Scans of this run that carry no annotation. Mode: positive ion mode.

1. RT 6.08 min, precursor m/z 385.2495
strong (>30%): 327.2280 341.3680 121.0974 335.8638 143.0847 194.0946 301.1851 339.1947 106.0757 231.8974 283.9318 305.9111 295.1848 342.2180 334.1572 192.9815 382.2549 317.2166

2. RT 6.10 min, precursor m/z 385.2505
strong (>30%): 383.2230 383.2621 321.1298 317.2100 144.0888 353.2174 381.1546 127.1546 343.9949 134.0662 243.1660 343.1833 247.1765 309.9238 223.0819 230.0013 316.1916 341.9223

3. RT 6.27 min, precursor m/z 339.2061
strong (>30%): 337.1076 301.1398
medium (5-30%): 295.2371 207.9703 245.0755 295.2136 249.0986 272.9537 135.0498 263.1626 297.1889 317.0242 161.1351 188.0210 118.9413 241.1965 337.1830 261.1454

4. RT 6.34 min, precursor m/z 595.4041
strong (>30%): 293.1983 589.3878 260.0753 315.1913 317.1622 278.1501 380.1956 490.4953 561.6410 244.1415 307.0716 391.9973 551.9530 243.1195 563.3307 259.1230 331.1863 171.0627

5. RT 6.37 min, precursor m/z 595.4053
strong (>30%): 508.7424 199.1064 302.2225 204.9847 537.8077 532.8853 434.1558 507.8226 200.1018 510.2750 385.2456 519.3551 576.5010 205.1614 257.1375 316.1917 334.8109 215.0935

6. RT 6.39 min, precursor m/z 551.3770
strong (>30%): 171.0654 215.0906 465.2437 200.9586 486.8397 261.9694 293.1303 530.2515 288.9220 465.2857 220.9442 280.8953 157.0759 136.9949 220.0753 408.9269 516.2802 549.3434

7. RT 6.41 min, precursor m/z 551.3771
strong (>30%): 171.0679 357.0918 473.9627 185.0228 188.0972 271.1508 420.2198 425.2117 418.3004 412.8598 502.8830 326.9694 383.2245 396.8786 475.8319 101.0072 384.2030 237.0753

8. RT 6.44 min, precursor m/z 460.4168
strong (>30%): 368.6736 337.1795 207.1215 315.1817 376.4291 221.1215 347.1656 189.0921 376.9544 381.2052 417.1615 178.0912 206.9869 305.8451 427.2867 447.3246 244.1290 291.2250

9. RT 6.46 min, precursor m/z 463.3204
strong (>30%): 460.4004 461.4015 235.0573 215.0847 401.0966 301.1680 162.1040 229.9531 346.1801 184.1064 299.1647 437.2880 259.1088 405.2004 113.0599 186.0829 420.1931 425.8318

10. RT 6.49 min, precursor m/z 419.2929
strong (>30%): 275.1321 194.0919 292.1209 239.0130 210.0101 234.1002 343.2057 417.2026 274.2539 296.0336 333.1705 387.2402 277.1785 415.1804 307.1553 317.1718 350.8873 417.2470

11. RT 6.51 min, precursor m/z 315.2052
strong (>30%): 230.8836 313.2164 265.1712 295.0655 219.0725 283.9153 149.0611 235.1398 194.1031 278.1037 270.9221 133.0658 135.1192 129.0672 109.1041 169.1006 257.9935 272.2976

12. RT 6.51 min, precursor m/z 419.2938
strong (>30%): 333.1633 275.1262 178.0727 380.8752 149.0303 307.2182 291.1268 322.1366 357.8447 285.1406 315.8806 364.1025 403.2240 403.2759 298.1949 309.9626 150.1354 281.0454

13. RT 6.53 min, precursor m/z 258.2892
strong (>30%): 256.2685 161.1328 104.9494 189.1689 256.3007 199.0700 202.9525 149.0473 245.1004 108.1251 183.1679 173.1306 173.1568 179.0464 188.9856 240.1498 155.9928 218.0663

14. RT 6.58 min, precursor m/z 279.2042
strong (>30%): 277.1417 172.1446 109.0989 135.1214 244.1228 149.0240 219.1019 231.1769 230.9409 149.1347 217.9603 117.0732 223.0939 223.1593 247.1774 209.1485 165.1308 168.9866

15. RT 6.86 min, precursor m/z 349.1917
strong (>30%): 347.1645 272.3075 184.8930 135.0058 309.7278 306.2074 344.2794 161.1022 205.1158 263.1592 306.2318 270.3185 274.8706 257.0098 233.0691 179.1446 264.0737 270.1234

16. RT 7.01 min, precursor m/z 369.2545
strong (>30%): 293.2102 132.0894 359.1442 349.2339 109.0645 322.1469 367.1310 265.1353 276.7443 200.1240 226.9538 199.1118 267.1873 286.3042 185.8927 135.0843 204.1078 288.9132

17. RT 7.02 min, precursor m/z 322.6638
strong (>30%): 177.0250 180.0675 201.0965 160.1385 147.0807 171.0626 173.1329 102.0238 120.0353 141.0471 279.1797 150.0507 182.0596 148.1252 159.0599 175.0525 262.2235 52.0764

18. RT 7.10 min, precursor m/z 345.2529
strong (>30%): 343.2184 343.2809 337.2110 286.3199 326.2607 137.0576 232.1279 253.1951 161.1266 201.8621 215.1779 299.3642 235.1304 318.1445 163.1521 232.0279 233.0719 277.1815

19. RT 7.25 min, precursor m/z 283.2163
strong (>30%): 223.1590 155.1113 217.9777 150.1058 185.1553 245.2682 107.0885 180.0671 129.0737 257.8459 109.1018 233.0930 217.1939 194.1082 216.9974 239.1726 188.9387 263.1330

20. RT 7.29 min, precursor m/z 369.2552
strong (>30%): 367.2230
medium (5-30%): 251.1567 117.0753 209.1427 236.1446 215.1662 332.1429 199.1904 260.1490 364.1818 367.1426 137.1112 197.0140 268.2684 135.0565 200.1747 329.2476 151.1146

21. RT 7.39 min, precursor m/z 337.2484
strong (>30%): 235.1311 194.1289 149.0924 319.2248 263.1607 320.2429
medium (5-30%): 236.1306 196.1322 249.1495 195.1335 209.1116 110.0336 184.0846 321.2331 137.0948 335.2249 293.2062 165.0858

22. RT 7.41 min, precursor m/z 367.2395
strong (>30%): 365.1375 80.0146 315.0533 292.7998 333.1959 339.9064 234.9261 117.9168 175.1475 243.0947 130.9825 287.3144 323.2734
medium (5-30%): 202.1678 324.3299 359.1898 323.0909 325.2624

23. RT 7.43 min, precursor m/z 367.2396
strong (>30%): 325.2085 324.3334 216.1571 249.9157 187.1486 177.1019 300.8780 259.9117 257.1501 279.0204 183.2298 211.0033 285.2581 286.3145 337.2587 353.3298 96.0921 217.2001

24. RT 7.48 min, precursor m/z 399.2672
strong (>30%): 319.2265 234.0883 211.0693 324.2046 379.1566 238.1606 380.8015 95.9030 87.0413 91.1266 235.0717 337.1895 378.2232 241.1964 378.9202 397.2420 333.2215 341.2435

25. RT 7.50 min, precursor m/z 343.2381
strong (>30%): 145.0991 121.0963 295.2229 131.0846 281.1897 189.1232 225.1649 341.2116 239.1824 117.0691 123.0800 177.1313 159.1280 273.1840 149.0959 253.1924 193.0206 141.0736

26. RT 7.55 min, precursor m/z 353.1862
strong (>30%): 271.0940 189.0185 272.1012
medium (5-30%): 255.2578 160.1360 281.2253 283.8412 143.0800 153.9882 271.1633 190.0209 279.3228 117.0732 235.1029 313.2228 97.1013 157.1032 171.1251

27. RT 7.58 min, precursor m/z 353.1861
strong (>30%): 271.0954 189.0167
medium (5-30%): 220.9499 174.1401 310.1868 226.9540 272.0924 125.0628 313.2860 351.2461 220.9292 237.1612 262.0787 266.1930 294.9559 143.0801 153.0857 165.0873

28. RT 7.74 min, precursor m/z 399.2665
strong (>30%): 396.2577 397.1951 355.1988 311.1302 397.2621 200.9499 286.3091 171.1199 332.1865 233.1540 293.2050 257.1468 264.9798 340.3016 387.7022 221.1122 250.1642 287.1606

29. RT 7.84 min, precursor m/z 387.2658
strong (>30%): 299.1602 258.1579 300.1664 301.1744
medium (5-30%): 218.1256 369.2407 257.1523 217.1224 260.1704 385.2339 275.1627 259.1632 161.0591 288.1662 135.0797 316.1632 262.1463 181.0862

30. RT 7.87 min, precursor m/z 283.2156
strong (>30%): 155.1808 157.0708 123.0787 151.0804 267.2166 171.1511 215.1400 253.1888 267.2687 129.0716 250.1642 164.1195 205.1242 197.0475 205.0615 131.0827 149.1322 265.2131

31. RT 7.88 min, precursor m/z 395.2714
strong (>30%): 393.2394
medium (5-30%): 257.1405 319.2332 290.1359 303.9547 273.1837 338.3377 147.1146 214.1720 278.2065 272.1025 283.1611 333.9700 362.6872 392.1195 279.7822 393.3303 356.2500

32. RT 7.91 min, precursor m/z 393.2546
strong (>30%): 342.8850 135.0567 361.6722 165.0516 221.9006 256.2733 345.2402 351.9247 391.2384 221.1630 297.2162 95.0881 117.9751 165.0950 240.0417 133.0841 277.2215 300.9713

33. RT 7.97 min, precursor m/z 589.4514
strong (>30%): 307.2242
medium (5-30%): 308.2265 309.2305 347.2657 319.2460 299.2403 167.9482 234.1153 158.9621 202.0885 273.9407 86.9651 263.1300 277.1518 288.9167 226.9420 233.8687 305.2467

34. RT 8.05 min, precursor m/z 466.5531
strong (>30%): 218.1339 431.2001 356.1639 397.2637 463.2931 244.9197 362.9263 189.1662 332.9673 378.1227 324.1688 198.1332 293.2087 379.0249 271.0074 297.0517 303.8960 419.9183

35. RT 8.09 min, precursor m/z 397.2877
strong (>30%): 395.2546 394.2436
medium (5-30%): 321.2385 320.2338 262.9196 243.9425 286.3044 327.2193 394.1977 156.9586 191.0760 394.3344 220.1489 286.0856 173.1305 353.2438 157.9675 306.6706

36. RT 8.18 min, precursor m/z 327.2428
strong (>30%): 251.1410 325.2712 325.2301 286.3086 275.2105 226.1124 316.6733 252.1451 214.0993 285.2683 286.9279 292.1599 325.2050
medium (5-30%): 240.1559 181.1051 225.2125 298.8860 309.1677

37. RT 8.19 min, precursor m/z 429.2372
strong (>30%): 146.9916 290.7940 91.0544 233.0843 232.1100 255.9325 258.1341 367.7190 244.8729 327.2324 337.1528 349.1599 109.0978 297.2642 387.1815 166.0990 348.7807 349.2343

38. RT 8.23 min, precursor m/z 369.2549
strong (>30%): 327.2284 328.2329
medium (5-30%): 345.2355 329.2377 192.0538 324.3083 328.1834 201.1306 232.1008 218.8280 173.1279 184.8849 193.0784 107.0907 100.0793 367.3488 147.1219 172.1185

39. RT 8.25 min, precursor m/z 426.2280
strong (>30%): 232.1011 223.0951 105.0702 424.2641 193.0782
medium (5-30%): 225.1278 288.9202 251.1418 233.1019 301.1634 329.1899 106.0715 418.9923 328.2320 387.6815 145.0506 386.4021 387.1916

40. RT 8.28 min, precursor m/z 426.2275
strong (>30%): 232.1010 223.0925 105.0694 424.2606
medium (5-30%): 193.0783 184.0714 329.1877 301.1585 251.1418 199.1566 385.2097 226.2018 288.9222 284.0926 241.0961 413.1833 329.2366 341.1656

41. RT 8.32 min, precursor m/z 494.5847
strong (>30%): 429.2172 226.9466 451.1971 307.3466 275.1736 195.1466 330.2194
medium (5-30%): 458.3135 446.3310 291.9042 430.0550 452.2121 270.3257 356.9108 491.3193 357.0236 230.1277 288.9296

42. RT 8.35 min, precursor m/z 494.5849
strong (>30%): 288.9272 226.9512 429.2202 474.3220 273.9503 449.2456 246.9104
medium (5-30%): 362.9228 492.5451 242.2798 491.3149 221.1597 424.8889 213.0926 368.2606 321.2009 445.1800 464.1994

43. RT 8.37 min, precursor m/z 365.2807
strong (>30%): 263.1603 222.1616
medium (5-30%): 251.1628 149.0941 264.1625 193.1213 347.2525 325.2121 194.1333 237.1564 327.2298 66.0823 290.9973 286.3261 147.0783 152.0800 267.2165 287.3153

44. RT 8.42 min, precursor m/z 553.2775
strong (>30%): 551.3468 418.8882 527.0019 343.2458 288.9267 550.9359 142.9490 230.8863 353.0565 267.9360 302.1840 329.1356 407.1052 217.1119 354.8762 444.1562 483.8662 507.7994

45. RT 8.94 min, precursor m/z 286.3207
strong (>30%): 284.2940
weak (<5%): 113.0640 228.2389 235.2097 102.0921 207.1500 284.1040 203.1734 189.1632 253.1096 276.2446 158.1576

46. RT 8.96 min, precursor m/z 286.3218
strong (>30%): 284.2949
medium (5-30%): 102.0916 153.1546 158.1476 202.0912
weak (<5%): 105.0721 114.0949 208.1193 273.1671 173.1252 217.0768 280.7949 129.8891 220.9343 284.1700 175.0315 145.0986 268.2964

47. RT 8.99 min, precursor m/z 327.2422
strong (>30%): 325.2374 286.3092 215.9758 229.0968 227.0830 284.2860 218.0809 193.1531 235.2404 249.1078 260.9394 125.1007 158.9672 299.8915 109.0999 117.0754 325.1617 299.2549

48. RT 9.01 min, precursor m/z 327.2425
strong (>30%): 183.1003 243.7559 191.0978 325.1581 294.9010 192.9345 315.1767 279.2330 195.1385 281.2620 286.3069 309.3494 245.8765 240.7513 253.2585 251.9174 265.0154 284.9219

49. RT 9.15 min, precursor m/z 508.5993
strong (>30%): 288.9241 454.3358 473.2620 441.2136 474.2909 256.3182 360.8897 440.1357 226.9507 282.2548 336.8427 439.1592 257.2750 306.8928 160.1162 200.0992 256.2663 366.2136

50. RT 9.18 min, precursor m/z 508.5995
strong (>30%): 166.0862 256.2681 310.1835 151.1467 447.2914 286.8201 145.0988 224.7409 302.1118 257.1854 465.2515 237.1093 326.8294 419.1846 285.2886 347.2846 465.2944 466.2951

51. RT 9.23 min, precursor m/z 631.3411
strong (>30%): 629.3069 226.9498 362.9299 243.1741 498.8988 430.9096
medium (5-30%): 424.8948 600.2755 627.9666 605.7883 168.9920 285.1677 356.9005 399.3053 158.9688 195.0693 339.2026 382.1154

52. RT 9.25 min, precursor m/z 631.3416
strong (>30%): 158.9624 362.9271 356.9177 629.3093 430.9164 226.9503 498.8947 348.0233 216.1604 627.3137 424.8998 582.3268 175.1319 416.8655 304.1356 376.2058 468.5329 484.3622

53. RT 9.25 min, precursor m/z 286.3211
strong (>30%): 284.2915 284.3322 174.9292 129.0719 225.2217 127.9843 252.7841 156.0923 186.9284

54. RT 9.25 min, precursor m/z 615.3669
strong (>30%): 613.3421 395.8016 613.4124 530.2840 283.1180 288.9341 561.1750 487.2617 357.2354 476.8970 560.2654 612.4808 194.0922 226.9454 528.3059

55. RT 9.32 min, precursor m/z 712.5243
strong (>30%): 536.4642 537.4705
medium (5-30%): 226.9507 459.3298 90.9786 190.7711 524.5210 538.4761 219.1770 369.1522 242.9184 356.9197 708.4927 213.1281 694.4800 272.9179 439.9355 578.4713

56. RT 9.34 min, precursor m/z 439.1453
strong (>30%): 437.1312
medium (5-30%): 277.1760 437.2423 177.1633 195.1696 371.1607 437.3014 182.9422 419.3319 143.0709 321.8658 328.9345 155.0995 352.2204 360.2664 268.9933 159.0001 125.0920

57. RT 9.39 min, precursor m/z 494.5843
strong (>30%): 226.9486 288.9201 179.0656 492.5620 242.2836 459.2910 238.9178 158.9724 185.1100 271.3254 283.2653 315.1737 261.2131 270.3187 492.2076 310.1731 367.2539 486.3131

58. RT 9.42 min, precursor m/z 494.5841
strong (>30%): 226.9510 492.5493 492.3479 76.9889 362.9114 242.2866 240.0112 294.9256 330.8066 442.7910 420.3180 464.2779 465.3291 212.1036 288.9261 465.3591
medium (5-30%): 413.2772 418.2727

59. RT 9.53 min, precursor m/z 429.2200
strong (>30%): 218.1021 226.9502 219.1053
medium (5-30%): 172.1171 427.3106 311.2920 427.2582 158.9641 425.3639 193.7705 292.9190 301.1750 179.1339 293.1507 328.0321 173.1175 385.2495 334.2940

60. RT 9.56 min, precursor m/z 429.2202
strong (>30%): 218.1040 226.9514
medium (5-30%): 427.2260 220.0973 172.1154 427.3061 219.1042 196.1243 227.9524 363.1412 122.0632 409.6923 184.9041 293.2090 378.9438 329.2466 179.1048 283.2420

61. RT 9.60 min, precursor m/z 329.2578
strong (>30%): 286.3112 319.7440 285.2211 272.8745 327.2259 309.3145 238.2566 194.1667 286.3482 240.8502 249.1391 327.1386 327.1926 288.9168 327.3608

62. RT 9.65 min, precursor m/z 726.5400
strong (>30%): 550.4766 551.4866
medium (5-30%): 617.2599 552.4980 226.9480 664.5057 162.0737 236.1496 724.3795 704.4955 686.9472 316.9179 621.1723 687.4794 458.3828 215.0527 418.8749 458.8346

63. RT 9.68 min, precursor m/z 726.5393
strong (>30%): 550.4800
medium (5-30%): 551.4796 592.4952 552.4901 442.8742 216.9392 608.5439 724.4677 158.9641 568.6623 448.2303 723.4836 235.1367 299.9157 44.9093 430.9190 533.4659 654.7938

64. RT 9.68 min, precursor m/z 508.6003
strong (>30%): 268.2980 279.9621 256.2599 371.1656 270.3211 267.8256 164.9340 352.3654 393.1963 469.8040 290.9264 142.0583 266.2807 297.1236 310.0011 271.3219 369.2281 369.8746

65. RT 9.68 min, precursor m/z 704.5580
strong (>30%): 528.4976 510.4878 270.2789 252.2665
medium (5-30%): 226.9503 529.4965 158.9647 511.4862 362.9238 512.4916 686.5281 184.0707 240.2708 530.4995 240.2299 566.8176 511.5788 313.1831

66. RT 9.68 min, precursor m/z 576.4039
strong (>30%): 226.9502 520.5757 437.8625 187.1432 289.9157 574.8984 314.0474 220.9322 158.9647 411.3127 134.0893 258.9661 289.1620 385.3041 573.4658 271.1318 482.7643 574.4047

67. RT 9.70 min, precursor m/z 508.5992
strong (>30%): 462.1786 253.2778 451.7049 191.1752 426.9704 241.1934 284.2890 293.3110 301.1717 498.9282 270.3195 477.2400 254.2797 439.2130 184.8877 208.1741 265.9399 306.8978

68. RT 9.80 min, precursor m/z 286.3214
strong (>30%): 284.2922 145.1087 284.3316 167.1372 131.1081 121.0956 159.1382 268.2628 111.1196 268.3019 90.9786 261.8990 107.9702 284.0903 97.0663

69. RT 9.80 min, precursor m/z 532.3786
strong (>30%): 530.5284 262.9242 521.8672 292.7698 530.3159 529.8951 530.6100 473.1888
medium (5-30%): 394.8721 171.2011 307.1804 521.3672 117.0886 161.1278 484.3934 522.8725 397.2168 103.0338

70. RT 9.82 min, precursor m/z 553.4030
strong (>30%): 551.6354 551.3464 550.6284 509.5482 420.8860 248.1355 547.2977 551.4306 551.8935 486.9019 226.0889 177.1103 243.1790 522.3673 335.2449 502.3444 258.1889 270.2711

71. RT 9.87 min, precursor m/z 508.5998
strong (>30%): 256.2976 270.3153 226.9514 271.3156 306.9079 439.1451 499.6935 412.1694 373.2202 438.2380 375.2145 485.4447 505.2946 133.0889 242.1341 221.1396 468.1711 148.0723

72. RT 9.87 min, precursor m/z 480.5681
strong (>30%): 240.2641 306.9814 461.3964 298.1540 216.9306 418.0529 466.3256 478.8635 442.2383 357.0286 277.9049 413.1477 180.1745 303.1681 478.3323 256.3025 446.3704 478.5500

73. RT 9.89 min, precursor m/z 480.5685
strong (>30%): 311.3099 226.2444 401.1131 103.0559 227.9523 288.9207 243.2906 284.3304 416.0168 256.3182 443.2308 207.8815 224.0465 256.2959 273.2664 354.2513 258.2719 372.1675

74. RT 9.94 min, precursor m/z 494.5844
strong (>30%): 492.5389 252.8775 226.9525 294.9336 373.2778 491.3797 424.9006 396.8833 489.8042 119.0846 483.3728 295.2413 271.3091 486.5634 242.2791 290.8045 263.1230 357.1376

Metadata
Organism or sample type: Cyanobacteria
Acquired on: maXis
Study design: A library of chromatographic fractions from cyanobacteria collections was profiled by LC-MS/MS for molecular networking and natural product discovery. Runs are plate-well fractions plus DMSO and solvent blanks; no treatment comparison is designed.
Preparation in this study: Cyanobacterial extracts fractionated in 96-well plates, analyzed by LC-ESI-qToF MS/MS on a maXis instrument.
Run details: method: LC-ESI-qToF MS/MS, maXis
Study: Cyanobacteria
